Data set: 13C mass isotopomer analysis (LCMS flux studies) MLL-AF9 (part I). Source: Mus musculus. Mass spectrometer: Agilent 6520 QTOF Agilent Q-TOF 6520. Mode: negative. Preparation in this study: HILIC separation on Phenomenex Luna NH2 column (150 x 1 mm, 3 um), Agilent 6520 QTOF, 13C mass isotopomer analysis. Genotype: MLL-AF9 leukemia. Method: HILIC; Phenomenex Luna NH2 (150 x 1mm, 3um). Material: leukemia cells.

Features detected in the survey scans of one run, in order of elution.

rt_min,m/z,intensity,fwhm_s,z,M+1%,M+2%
34.22,345.091,2.6e3,15,-,-,-
34.22,330.082,1.4e3,52,-,-,-
34.25,388.127,1.2e3,9,-,-,-
34.27,345.086,2.5e3,9,-,-,-
34.29,331.096,1.2e3,11,-,-,-
34.30,655.549,1.2e3,30,-,-,-
34.30,303.231,1.2e3,39,-,-,-
34.32,517.276,1.4e3,26,-,-,-
34.32,666.590,1.3e3,44,-,-,-
34.32,643.588,1.2e3,48,-,-,-
34.34,700.510,1.7e3,8,-,-,-
34.34,359.119,1.4e3,11,1,36,-
34.34,249.974,1.3e3,77,-,-,-
34.35,703.518,2.2e3,36,-,-,-
34.37,289.059,2.2e3,135,-,-,-
34.45,311.171,1.3e3,14,-,-,-
34.47,359.113,1.3e3,17,-,-,-
34.49,393.281,1.5e3,9,-,-,-
34.55,331.101,1.6e3,35,-,-,-
34.55,516.278,1.5e3,8,-,-,-
34.55,330.078,1.3e3,16,-,-,-
34.57,663.529,2.8e3,198,-,-,-
34.57,870.663,1.2e3,21,-,-,-
34.60,672.606,1.2e3,19,-,-,-
34.65,824.506,2.4e3,68,-,-,-
34.65,517.148,1.4e3,11,-,-,-
34.74,314.905,1.3e3,47,-,-,-
34.77,345.089,2.6e3,23,-,-,-
34.82,345.091,2.5e3,10,-,-,-
34.84,391.289,2.2e3,20,-,-,-
34.84,466.148,1.7e3,17,-,-,-
34.85,836.625,2.0e3,114,-,-,-
34.87,666.593,1.3e3,9,-,-,-
34.87,388.133,1.3e3,8,-,-,-
34.92,629.507,1.7e3,37,-,-,-
